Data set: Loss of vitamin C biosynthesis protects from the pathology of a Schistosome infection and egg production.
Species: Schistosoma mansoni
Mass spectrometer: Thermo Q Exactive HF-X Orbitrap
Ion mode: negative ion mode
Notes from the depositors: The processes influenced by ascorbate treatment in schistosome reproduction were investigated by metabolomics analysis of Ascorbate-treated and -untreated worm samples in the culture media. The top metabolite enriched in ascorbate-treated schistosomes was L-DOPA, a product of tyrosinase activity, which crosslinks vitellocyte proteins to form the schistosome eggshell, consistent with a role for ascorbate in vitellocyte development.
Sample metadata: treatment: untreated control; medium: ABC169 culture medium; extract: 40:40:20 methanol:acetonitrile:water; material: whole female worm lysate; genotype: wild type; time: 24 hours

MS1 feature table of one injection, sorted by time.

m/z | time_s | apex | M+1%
236.105 | 132 | 3.6e5 | -
115.921 | 132 | 1.7e5 | -
366.271 | 132 | 1.4e5 | -
103.957 | 133 | 8.3e5 | -
317.250 | 133 | 6.2e5 | -
105.955 | 133 | 4.9e5 | -
172.012 | 133 | 2.7e5 | -
94.995 | 133 | 2.0e5 | -
244.985 | 133 | 1.9e5 | -
894.621 | 133 | 1.7e5 | -
331.264 | 133 | 1.3e5 | -
227.140 | 133 | 1.3e5 | -
279.233 | 134 | 6.1e5 | -
372.312 | 134 | 4.7e5 | -
298.156 | 134 | 4.5e5 | -
413.267 | 134 | 4.4e5 | 34
841.579 | 134 | 3.9e5 | -
323.296 | 134 | 3.3e5 | -
292.083 | 134 | 3.3e5 | -
441.298 | 134 | 2.8e5 | -
819.595 | 134 | 2.4e5 | -
466.320 | 134 | 2.3e5 | -
355.055 | 134 | 1.9e5 | -
138.020 | 134 | 1.8e5 | -
173.016 | 134 | 1.8e5 | -
695.312 | 134 | 1.8e5 | -
265.148 | 136 | 1.1e6 | -
135.017 | 136 | 8.5e5 | -
120.035 | 136 | 7.1e5 | -
79.957 | 136 | 5.2e5 | -
88.004 | 136 | 4.4e5 | -
338.240 | 136 | 3.0e5 | -
182.905 | 136 | 2.6e5 | -
90.010 | 136 | 2.5e5 | -
267.233 | 136 | 2.0e5 | -
171.008 | 136 | 2.0e5 | -
310.283 | 136 | 1.9e5 | -
138.056 | 136 | 1.5e5 | -
257.212 | 136 | 1.5e5 | -
748.528 | 136 | 1.4e5 | -
135.916 | 136 | 1.2e5 | -
256.160 | 136 | 1.2e5 | -
298.943 | 137 | 1.1e6 | -
106.981 | 137 | 3.5e5 | -
116.972 | 137 | 2.3e5 | -
132.923 | 137 | 2.0e5 | -
249.150 | 137 | 1.7e5 | -
494.352 | 137 | 1.4e5 | -
136.040 | 137 | 1.3e5 | -
105.019 | 137 | 1.3e5 | -
297.153 | 138 | 2.7e6 | -
365.267 | 138 | 6.3e5 | -
160.868 | 138 | 5.1e5 | -
352.224 | 138 | 3.4e5 | -
283.177 | 138 | 2.9e5 | -
400.343 | 138 | 2.6e5 | -
213.038 | 138 | 2.1e5 | -
186.056 | 138 | 2.0e5 | -
381.241 | 138 | 1.8e5 | -
155.037 | 138 | 1.7e5 | -
253.015 | 138 | 1.7e5 | -
255.244 | 138 | 1.6e5 | -
313.239 | 138 | 1.4e5 | -
312.299 | 138 | 1.3e5 | -
135.049 | 139 | 3.1e5 | -
207.139 | 139 | 1.8e5 | -
161.082 | 139 | 1.6e5 | -
154.966 | 139 | 1.4e5 | -
121.032 | 140 | 2.4e6 | -
156.991 | 140 | 1.9e6 | -
296.100 | 140 | 1.2e5 | -
373.316 | 140 | 1.0e5 | -
794.570 | 141 | 1.7e5 | -
892.607 | 141 | 1.7e5 | -
99.926 | 141 | 1.5e5 | -
158.082 | 141 | 1.4e5 | -
135.036 | 141 | 1.2e5 | -
71.014 | 142 | 1.0e5 | -
236.096 | 145 | 3.8e5 | -
318.254 | 145 | 1.3e5 | -
135.055 | 145 | 1.2e5 | -
135.034 | 145 | 1.2e5 | -
209.155 | 146 | 1.4e6 | -
233.022 | 146 | 4.0e5 | -
179.989 | 146 | 3.3e5 | -
292.130 | 146 | 2.4e5 | -
197.118 | 146 | 1.3e5 | -
89.026 | 146 | 1.1e5 | -
253.145 | 147 | 1.3e6 | 18
248.973 | 147 | 9.3e5 | -
273.127 | 147 | 9.2e5 | 33
153.900 | 147 | 2.7e5 | -
283.274 | 147 | 1.9e5 | -
105.019 | 147 | 1.1e5 | -
309.171 | 148 | 9.7e5 | 25
127.015 | 148 | 2.4e5 | -
380.256 | 148 | 1.9e5 | -
116.936 | 148 | 1.7e5 | -
210.088 | 148 | 1.7e5 | -
125.902 | 148 | 1.3e5 | -
